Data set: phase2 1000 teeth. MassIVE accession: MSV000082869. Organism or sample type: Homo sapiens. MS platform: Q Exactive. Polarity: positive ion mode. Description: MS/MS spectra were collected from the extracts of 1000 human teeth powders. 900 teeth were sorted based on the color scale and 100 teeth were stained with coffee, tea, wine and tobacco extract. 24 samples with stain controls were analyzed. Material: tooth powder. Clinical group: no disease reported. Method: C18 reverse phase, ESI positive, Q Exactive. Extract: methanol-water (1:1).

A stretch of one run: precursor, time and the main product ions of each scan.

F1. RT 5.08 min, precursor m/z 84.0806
84.044 ... 1000
84.081 ... 436

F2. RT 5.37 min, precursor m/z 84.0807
84.044 ... 1000
84.056 ... 154
84.081 ... 587

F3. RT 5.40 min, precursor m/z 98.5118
81.045 ... 106
87.004 ... 1000
90.947 ... 148
95.935 ... 67

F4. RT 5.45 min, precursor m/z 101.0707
83.049 ... 66
101.071 ... 1000

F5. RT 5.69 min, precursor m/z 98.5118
81.045 ... 174
87.004 ... 1000
90.948 ... 212

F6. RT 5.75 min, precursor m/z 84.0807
84.044 ... 1000
84.056 ... 151
84.064 ... 163
84.081 ... 657

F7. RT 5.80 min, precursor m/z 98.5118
81.045 ... 168
87.004 ... 1000

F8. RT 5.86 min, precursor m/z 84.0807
75.974 ... 35
84.081 ... 1000

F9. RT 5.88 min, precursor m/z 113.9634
79.054 ... 21
81.996 ... 220
86.060 ... 169
89.121 ... 12
90.948 ... 87
91.001 ... 1000
91.057 ... 62
96.081 ... 29
97.029 ... 12
97.064 ... 19
100.006 ... 57

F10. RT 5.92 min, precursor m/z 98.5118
81.045 ... 315
82.029 ... 257
87.004 ... 1000

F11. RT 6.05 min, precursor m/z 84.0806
81.930 ... 41
84.081 ... 1000

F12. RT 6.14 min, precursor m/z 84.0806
84.044 ... 1000
84.055 ... 324
84.064 ... 191
84.081 ... 985

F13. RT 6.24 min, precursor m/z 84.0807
77.053 ... 37
84.081 ... 1000

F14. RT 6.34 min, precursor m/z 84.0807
79.918 ... 43
84.081 ... 1000

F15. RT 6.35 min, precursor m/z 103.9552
82.900 ... 122
86.060 ... 1000
87.044 ... 155

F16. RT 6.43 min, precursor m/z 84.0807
84.044 ... 961
84.056 ... 337
84.064 ... 200
84.081 ... 1000

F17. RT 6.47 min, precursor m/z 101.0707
91.914 ... 37
101.071 ... 1000

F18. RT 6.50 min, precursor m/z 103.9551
86.060 ... 1000
91.890 ... 110

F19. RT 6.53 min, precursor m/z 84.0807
76.200 ... 31
84.081 ... 1000

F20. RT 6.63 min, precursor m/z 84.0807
84.044 ... 750
84.056 ... 465
84.064 ... 235
84.081 ... 1000

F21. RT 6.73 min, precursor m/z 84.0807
84.044 ... 612
84.056 ... 240
84.064 ... 212
84.081 ... 1000

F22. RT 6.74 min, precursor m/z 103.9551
86.060 ... 1000
92.921 ... 100

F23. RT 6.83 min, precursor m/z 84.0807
84.044 ... 588
84.056 ... 331
84.064 ... 227
84.081 ... 1000

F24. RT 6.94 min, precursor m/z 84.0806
84.044 ... 557
84.055 ... 342
84.064 ... 220
84.081 ... 1000

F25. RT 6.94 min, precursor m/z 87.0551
87.055 ... 1000
87.063 ... 137
87.091 ... 116

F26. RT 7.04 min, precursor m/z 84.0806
84.044 ... 289
84.056 ... 302
84.064 ... 262
84.081 ... 1000

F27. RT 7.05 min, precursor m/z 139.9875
81.033 ... 21
95.060 ... 43
98.060 ... 36
98.071 ... 84
98.961 ... 96
98.984 ... 20
112.075 ... 32
112.087 ... 47
114.089 ... 100
116.972 ... 1000
122.072 ... 29
123.055 ... 41
139.988 ... 38

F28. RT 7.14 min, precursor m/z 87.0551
79.997 ... 18
87.055 ... 1000

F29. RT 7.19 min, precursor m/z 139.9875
95.060 ... 21
98.060 ... 25
98.071 ... 34
98.961 ... 78
112.087 ... 20
114.089 ... 33
116.972 ... 1000
139.987 ... 39

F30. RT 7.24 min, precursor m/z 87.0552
83.438 ... 21
87.055 ... 1000

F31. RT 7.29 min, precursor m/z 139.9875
86.905 ... 14
95.060 ... 17
98.059 ... 20
98.071 ... 28
98.961 ... 74
111.968 ... 22
112.087 ... 27
116.972 ... 1000
123.055 ... 34
128.051 ... 15
139.988 ... 61

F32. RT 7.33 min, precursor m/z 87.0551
87.055 ... 1000
87.063 ... 212
87.092 ... 130
87.100 ... 35

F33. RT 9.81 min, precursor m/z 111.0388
77.999 ... 20
78.999 ... 22
79.018 ... 90
83.060 ... 18
87.004 ... 209
88.004 ... 1000
90.947 ... 22
94.029 ... 26
96.009 ... 17
97.009 ... 457
98.961 ... 10
99.013 ... 13
106.015 ... 20
108.958 ... 11

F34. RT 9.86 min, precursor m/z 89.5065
77.999 ... 98
87.004 ... 1000

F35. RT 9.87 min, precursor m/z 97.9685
77.999 ... 96
86.006 ... 111
87.004 ... 1000
88.952 ... 21
90.948 ... 302
95.011 ... 11
96.009 ... 66

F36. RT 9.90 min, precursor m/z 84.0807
78.228 ... 35
84.081 ... 1000
